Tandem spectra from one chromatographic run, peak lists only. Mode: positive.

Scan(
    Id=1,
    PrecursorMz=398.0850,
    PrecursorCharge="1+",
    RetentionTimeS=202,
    masses=[61.011, 65.039, 86.084, 99.026, 101.065, 111.055, 127.021, 145.032, 170.060, 171.068, 172.075, 176.071, 187.062, 203.057, 221.752, 221.775, 234.058, 241.098, 264.747, 282.023, 304.072, 332.070],
    heights=[100, 11, 5, 8, 4, 6, 55, 10, 13, 31, 43, 11, 5, 26, 9, 10, 7, 6, 5, 6, 6, 43]
)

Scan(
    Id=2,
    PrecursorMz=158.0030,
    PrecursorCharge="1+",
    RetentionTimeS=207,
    masses=[72.081, 78.998, 97.008, 106.992, 113.060, 125.003],
    heights=[5, 8, 37, 23, 4, 100]
)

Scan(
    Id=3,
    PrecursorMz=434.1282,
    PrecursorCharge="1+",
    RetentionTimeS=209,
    masses=[272.118, 273.126, 304.108, 305.116, 434.128],
    heights=[18, 100, 10, 39, 51]
)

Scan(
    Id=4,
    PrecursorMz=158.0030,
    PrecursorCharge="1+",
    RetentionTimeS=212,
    masses=[72.081, 78.998, 97.008, 106.992, 113.060, 125.003],
    heights=[5, 7, 35, 23, 5, 100]
)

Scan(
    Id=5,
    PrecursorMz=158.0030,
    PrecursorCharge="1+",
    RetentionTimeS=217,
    masses=[72.081, 78.998, 97.008, 106.992, 113.060, 125.003],
    heights=[5, 9, 37, 24, 5, 100]
)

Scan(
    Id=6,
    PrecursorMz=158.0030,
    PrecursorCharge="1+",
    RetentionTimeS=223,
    masses=[72.081, 78.998, 97.008, 106.992, 113.060, 125.003],
    heights=[5, 9, 35, 23, 4, 100]
)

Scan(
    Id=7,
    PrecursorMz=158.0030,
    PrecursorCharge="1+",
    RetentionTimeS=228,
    masses=[72.081, 78.997, 97.008, 106.992, 113.060, 125.003],
    heights=[4, 10, 38, 23, 4, 100]
)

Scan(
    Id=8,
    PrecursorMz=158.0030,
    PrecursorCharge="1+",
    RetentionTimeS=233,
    masses=[72.081, 78.998, 97.008, 106.992, 125.003],
    heights=[5, 10, 38, 22, 100]
)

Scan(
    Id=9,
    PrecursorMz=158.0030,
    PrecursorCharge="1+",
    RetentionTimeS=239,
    masses=[72.082, 78.998, 97.008, 106.992, 125.003, 148.019],
    heights=[5, 9, 36, 24, 100, 4]
)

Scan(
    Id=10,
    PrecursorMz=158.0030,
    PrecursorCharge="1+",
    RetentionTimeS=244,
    masses=[72.081, 78.998, 97.008, 106.992, 113.060, 125.003, 148.018],
    heights=[5, 9, 33, 23, 5, 100, 4]
)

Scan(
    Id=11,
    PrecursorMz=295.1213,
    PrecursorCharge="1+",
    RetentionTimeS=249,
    masses=[70.041, 71.038, 71.044, 127.012, 128.016, 140.992, 295.121],
    heights=[75, 7, 11, 100, 73, 4, 21]
)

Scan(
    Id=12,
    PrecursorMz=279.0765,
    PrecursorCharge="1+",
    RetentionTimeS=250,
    masses=[80.948, 149.024, 205.076, 219.057, 224.800, 233.071, 251.081, 279.074],
    heights=[4, 4, 44, 6, 6, 43, 100, 74]
)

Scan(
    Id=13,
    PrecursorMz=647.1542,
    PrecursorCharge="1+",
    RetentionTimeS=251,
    masses=[65.035, 149.973, 151.971, 161.000, 181.873, 220.037, 245.851, 372.052, 374.050, 423.074, 425.075, 647.155],
    heights=[5, 22, 13, 6, 6, 17, 7, 27, 71, 13, 18, 100]
)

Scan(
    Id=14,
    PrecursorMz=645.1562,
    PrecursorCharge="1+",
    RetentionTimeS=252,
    masses=[52.970, 61.920, 120.033, 149.973, 354.046, 372.054, 423.072, 423.129, 645.157],
    heights=[6, 5, 5, 37, 7, 80, 27, 7, 100]
)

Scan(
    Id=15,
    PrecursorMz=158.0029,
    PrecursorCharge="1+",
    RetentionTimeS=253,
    masses=[72.081, 78.998, 97.008, 106.992, 113.060, 125.003, 148.018],
    heights=[6, 8, 36, 24, 4, 100, 5]
)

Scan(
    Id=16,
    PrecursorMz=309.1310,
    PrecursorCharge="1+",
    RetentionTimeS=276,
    masses=[69.044, 80.948, 171.219, 219.220, 219.246, 309.131],
    heights=[5, 16, 8, 20, 17, 100]
)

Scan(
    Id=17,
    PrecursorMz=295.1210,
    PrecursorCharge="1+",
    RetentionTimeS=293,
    masses=[70.041, 71.038, 71.044, 127.012, 128.016, 295.121],
    heights=[100, 7, 16, 15, 12, 11]
)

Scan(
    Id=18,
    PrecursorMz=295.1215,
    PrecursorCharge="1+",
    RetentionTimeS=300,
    masses=[70.041, 71.038, 71.044, 127.012, 128.016, 295.120],
    heights=[100, 6, 15, 17, 13, 7]
)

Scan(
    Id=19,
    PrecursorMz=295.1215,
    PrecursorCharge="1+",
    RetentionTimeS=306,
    masses=[70.041, 71.038, 71.044, 73.014, 82.053, 127.012, 128.016, 142.904, 224.814, 295.121],
    heights=[100, 9, 12, 5, 5, 15, 12, 4, 8, 6]
)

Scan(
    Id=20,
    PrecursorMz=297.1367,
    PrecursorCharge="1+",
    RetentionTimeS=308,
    masses=[70.041, 71.038, 71.044, 127.012, 128.016, 297.137],
    heights=[100, 8, 15, 10, 8, 7]
)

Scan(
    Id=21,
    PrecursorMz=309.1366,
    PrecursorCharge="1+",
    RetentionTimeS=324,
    masses=[70.041, 71.038, 71.044, 123.024, 127.013, 128.016, 225.086, 309.136],
    heights=[100, 7, 13, 27, 12, 11, 4, 23]
)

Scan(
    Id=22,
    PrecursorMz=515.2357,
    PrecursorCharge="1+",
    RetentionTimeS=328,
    masses=[53.000, 124.938, 198.974, 423.188, 429.475, 515.233],
    heights=[5, 11, 100, 94, 6, 16]
)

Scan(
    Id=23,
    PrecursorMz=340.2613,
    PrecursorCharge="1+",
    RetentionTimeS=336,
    masses=[57.070, 74.097, 98.985, 223.249],
    heights=[17, 100, 44, 8]
)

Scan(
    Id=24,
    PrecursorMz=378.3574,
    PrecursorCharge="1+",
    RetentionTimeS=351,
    masses=[57.071, 74.097, 142.853, 303.324, 347.812, 347.861],
    heights=[7, 100, 5, 12, 6, 5]
)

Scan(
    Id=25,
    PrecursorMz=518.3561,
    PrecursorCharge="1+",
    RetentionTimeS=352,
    masses=[69.098, 137.069, 218.123, 303.318, 324.272, 334.322, 518.357],
    heights=[4, 65, 24, 8, 4, 5, 100]
)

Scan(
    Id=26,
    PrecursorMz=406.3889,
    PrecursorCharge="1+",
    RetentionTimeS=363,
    masses=[57.071, 74.097, 103.046, 113.095, 183.925, 218.172, 303.334],
    heights=[12, 100, 6, 7, 6, 45, 13]
)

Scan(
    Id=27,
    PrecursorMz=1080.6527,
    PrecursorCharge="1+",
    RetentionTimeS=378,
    masses=[120.070, 172.035, 285.181, 286.115, 289.150, 303.338, 365.253, 369.140, 375.240, 397.219, 453.244, 476.287, 498.267, 698.483, 711.405, 716.499, 720.465, 729.412, 738.476, 1044.640, 1062.646, 1080.655],
    heights=[4, 3, 4, 10, 11, 6, 16, 13, 4, 4, 9, 6, 11, 13, 8, 6, 4, 4, 25, 5, 28, 100]
)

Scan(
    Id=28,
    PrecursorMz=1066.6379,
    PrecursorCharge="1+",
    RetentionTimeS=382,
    masses=[216.120, 275.135, 285.180, 286.114, 329.151, 355.126, 365.253, 373.139, 375.237, 453.245, 476.284, 498.272, 697.387, 698.485, 715.401, 716.492, 738.478, 764.496, 906.254, 1030.618, 1048.623, 1066.639],
    heights=[3, 13, 4, 10, 3, 12, 16, 4, 6, 10, 10, 13, 6, 10, 9, 6, 20, 4, 3, 5, 28, 100]
)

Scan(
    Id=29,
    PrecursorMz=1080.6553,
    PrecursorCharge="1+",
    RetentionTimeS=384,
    masses=[90.977, 216.922, 226.952, 286.115, 289.150, 365.252, 369.141, 372.329, 387.230, 453.243, 476.284, 498.266, 698.483, 738.468, 836.729, 854.857, 915.017, 926.928, 927.128, 998.339, 1062.649, 1080.654],
    heights=[6, 12, 6, 11, 9, 19, 15, 6, 5, 11, 8, 10, 13, 18, 7, 5, 5, 5, 7, 6, 35, 100]
)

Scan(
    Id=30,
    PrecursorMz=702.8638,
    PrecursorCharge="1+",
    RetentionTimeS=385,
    masses=[56.077, 90.977, 158.964, 218.882, 226.951, 307.080, 362.927, 525.024],
    heights=[4, 62, 57, 25, 100, 5, 7, 4]
)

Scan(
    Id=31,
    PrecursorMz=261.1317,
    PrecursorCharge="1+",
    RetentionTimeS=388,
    masses=[70.066, 136.076, 261.131],
    heights=[11, 13, 100]
)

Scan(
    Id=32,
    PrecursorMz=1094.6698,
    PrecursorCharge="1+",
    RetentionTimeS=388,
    masses=[224.873, 286.115, 289.151, 365.253, 369.140, 387.238, 453.246, 476.287, 498.267, 524.282, 596.410, 712.504, 717.275, 729.413, 730.500, 752.490, 778.499, 963.570, 996.655, 1058.653, 1076.661, 1094.669],
    heights=[4, 7, 6, 12, 12, 3, 8, 4, 10, 3, 3, 10, 3, 4, 4, 17, 3, 3, 3, 6, 29, 100]
)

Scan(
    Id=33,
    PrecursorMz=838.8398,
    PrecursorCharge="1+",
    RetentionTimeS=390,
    masses=[80.948, 90.977, 158.964, 187.826, 226.951, 261.126, 362.924, 430.915, 744.627],
    heights=[5, 46, 43, 7, 100, 6, 21, 7, 7]
)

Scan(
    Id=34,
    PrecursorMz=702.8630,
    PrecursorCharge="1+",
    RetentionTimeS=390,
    masses=[50.907, 89.060, 90.977, 133.114, 140.873, 158.964, 222.062, 222.083, 226.951, 303.323, 362.924, 445.404, 515.922, 669.134],
    heights=[4, 5, 70, 4, 5, 66, 10, 5, 100, 5, 6, 5, 5, 5]
)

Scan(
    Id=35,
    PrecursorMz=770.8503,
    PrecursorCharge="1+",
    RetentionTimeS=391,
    masses=[90.977, 158.964, 224.861, 226.952, 300.065, 362.925],
    heights=[68, 49, 10, 100, 5, 10]
)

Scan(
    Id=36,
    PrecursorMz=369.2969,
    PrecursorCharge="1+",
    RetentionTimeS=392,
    masses=[96.922, 303.313, 303.347, 369.298],
    heights=[13, 8, 8, 100]
)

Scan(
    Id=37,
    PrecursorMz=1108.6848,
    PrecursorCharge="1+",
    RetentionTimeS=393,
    masses=[174.015, 176.066, 221.153, 269.088, 286.115, 289.151, 303.329, 365.253, 369.140, 387.152, 453.246, 476.287, 498.266, 711.404, 726.515, 729.408, 744.524, 761.804, 766.503, 1072.669, 1090.677, 1108.684],
    heights=[5, 6, 10, 6, 11, 13, 4, 18, 20, 4, 9, 6, 10, 7, 12, 7, 5, 4, 23, 5, 25, 100]
)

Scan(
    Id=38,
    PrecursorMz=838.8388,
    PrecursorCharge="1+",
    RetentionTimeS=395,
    masses=[90.977, 158.964, 224.856, 226.951, 294.937, 362.925, 804.578],
    heights=[40, 51, 10, 100, 7, 21, 6]
)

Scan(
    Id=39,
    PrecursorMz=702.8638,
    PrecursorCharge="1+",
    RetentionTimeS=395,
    masses=[90.977, 158.964, 221.971, 226.951],
    heights=[68, 53, 9, 100]
)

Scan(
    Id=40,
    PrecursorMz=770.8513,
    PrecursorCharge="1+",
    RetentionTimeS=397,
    masses=[90.977, 158.964, 219.019, 226.951, 294.937, 303.335, 362.925, 391.665],
    heights=[55, 62, 22, 100, 4, 5, 6, 4]
)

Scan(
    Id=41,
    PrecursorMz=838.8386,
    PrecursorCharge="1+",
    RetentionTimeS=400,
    masses=[62.008, 90.977, 158.964, 226.951, 280.837, 303.330, 303.719, 362.926, 406.885, 484.357, 499.937],
    heights=[5, 45, 58, 100, 6, 17, 7, 17, 6, 5, 6]
)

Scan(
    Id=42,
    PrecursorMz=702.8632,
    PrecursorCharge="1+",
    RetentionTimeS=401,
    masses=[90.977, 158.964, 220.948, 226.927, 226.951, 303.333, 362.924, 566.186],
    heights=[66, 67, 14, 5, 100, 5, 5, 4]
)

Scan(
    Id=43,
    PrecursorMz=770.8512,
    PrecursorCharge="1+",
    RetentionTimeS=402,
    masses=[90.977, 158.964, 218.885, 226.951, 362.925],
    heights=[68, 61, 18, 100, 11]
)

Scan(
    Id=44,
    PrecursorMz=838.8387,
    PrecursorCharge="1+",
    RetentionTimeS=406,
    masses=[90.977, 158.964, 221.974, 226.927, 226.951, 294.940, 297.680, 362.924],
    heights=[44, 55, 5, 7, 100, 6, 4, 12]
)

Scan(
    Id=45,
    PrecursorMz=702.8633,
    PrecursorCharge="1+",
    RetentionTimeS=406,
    masses=[90.977, 158.964, 220.945, 226.951, 226.976],
    heights=[61, 58, 9, 100, 6]
)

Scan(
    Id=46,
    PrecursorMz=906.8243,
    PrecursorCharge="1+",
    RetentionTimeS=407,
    masses=[90.977, 153.105, 158.964, 224.861, 226.951, 294.940, 349.368, 362.925, 430.911, 440.660],
    heights=[39, 5, 47, 9, 100, 7, 5, 12, 6, 5]
)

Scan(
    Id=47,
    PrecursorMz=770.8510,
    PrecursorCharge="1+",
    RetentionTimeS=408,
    masses=[90.977, 158.964, 226.951, 362.925],
    heights=[58, 57, 100, 8]
)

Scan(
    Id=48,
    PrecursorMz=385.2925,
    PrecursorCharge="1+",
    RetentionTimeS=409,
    masses=[162.797, 218.768, 218.795, 385.293],
    heights=[5, 11, 19, 100]
)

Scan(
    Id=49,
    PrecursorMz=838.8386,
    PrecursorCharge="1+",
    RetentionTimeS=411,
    masses=[90.977, 158.964, 159.868, 226.951, 294.940, 303.324, 362.926, 430.910],
    heights=[45, 48, 4, 100, 6, 6, 21, 6]
)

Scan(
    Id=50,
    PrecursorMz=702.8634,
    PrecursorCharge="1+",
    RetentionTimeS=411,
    masses=[90.977, 158.964, 226.951, 303.331, 362.925],
    heights=[72, 62, 100, 7, 6]
)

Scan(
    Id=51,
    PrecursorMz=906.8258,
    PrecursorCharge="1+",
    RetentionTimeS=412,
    masses=[90.977, 158.964, 224.849, 226.951, 259.779, 310.938, 362.925, 430.914, 446.255, 593.741],
    heights=[47, 46, 5, 100, 5, 5, 17, 10, 5, 5]
)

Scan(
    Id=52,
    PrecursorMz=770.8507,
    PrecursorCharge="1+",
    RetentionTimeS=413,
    masses=[90.977, 158.964, 224.867, 226.927, 226.951, 362.925],
    heights=[62, 53, 5, 5, 100, 10]
)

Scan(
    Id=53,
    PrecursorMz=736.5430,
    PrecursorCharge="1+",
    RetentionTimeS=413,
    masses=[57.071, 74.097, 82.936, 90.977, 150.820, 296.718, 303.323, 439.202, 495.264, 574.263],
    heights=[17, 100, 5, 5, 5, 5, 7, 7, 16, 5]
)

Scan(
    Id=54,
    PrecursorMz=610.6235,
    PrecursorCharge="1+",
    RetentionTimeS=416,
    masses=[70.062, 74.097, 106.083, 221.985, 281.294, 282.279, 299.306],
    heights=[6, 20, 6, 14, 32, 100, 22]
)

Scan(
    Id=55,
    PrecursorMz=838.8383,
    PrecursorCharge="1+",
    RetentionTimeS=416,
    masses=[59.983, 90.977, 158.964, 226.952, 235.275, 303.330, 359.672, 362.924, 430.913],
    heights=[4, 50, 53, 100, 4, 8, 4, 16, 5]
)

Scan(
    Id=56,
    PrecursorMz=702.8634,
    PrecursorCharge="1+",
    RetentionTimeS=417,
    masses=[90.977, 158.964, 226.951, 303.328, 362.926],
    heights=[70, 66, 100, 6, 9]
)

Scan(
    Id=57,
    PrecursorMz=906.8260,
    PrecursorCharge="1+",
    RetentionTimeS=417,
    masses=[90.977, 120.886, 156.957, 158.964, 217.907, 226.951, 294.938, 303.338, 337.198, 362.925],
    heights=[50, 6, 5, 53, 44, 100, 6, 8, 5, 20]
)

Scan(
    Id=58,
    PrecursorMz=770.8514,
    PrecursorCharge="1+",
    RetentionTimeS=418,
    masses=[90.977, 158.964, 224.865, 226.951, 362.925],
    heights=[61, 58, 5, 100, 10]
)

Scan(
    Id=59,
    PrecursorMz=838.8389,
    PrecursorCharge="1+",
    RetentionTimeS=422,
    masses=[90.977, 158.964, 226.951, 294.940, 303.327, 362.926, 430.913],
    heights=[53, 52, 100, 5, 8, 16, 5]
)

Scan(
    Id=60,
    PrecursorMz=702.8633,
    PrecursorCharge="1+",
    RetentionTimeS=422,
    masses=[90.977, 158.964, 226.951, 303.319, 362.925],
    heights=[65, 63, 100, 6, 6]
)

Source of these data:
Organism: Bacillus subtilis
Acquired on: Q Exactive HF
Preparation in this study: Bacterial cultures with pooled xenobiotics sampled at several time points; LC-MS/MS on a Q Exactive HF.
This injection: method: Q Exactive HF; time: time point 7
Project: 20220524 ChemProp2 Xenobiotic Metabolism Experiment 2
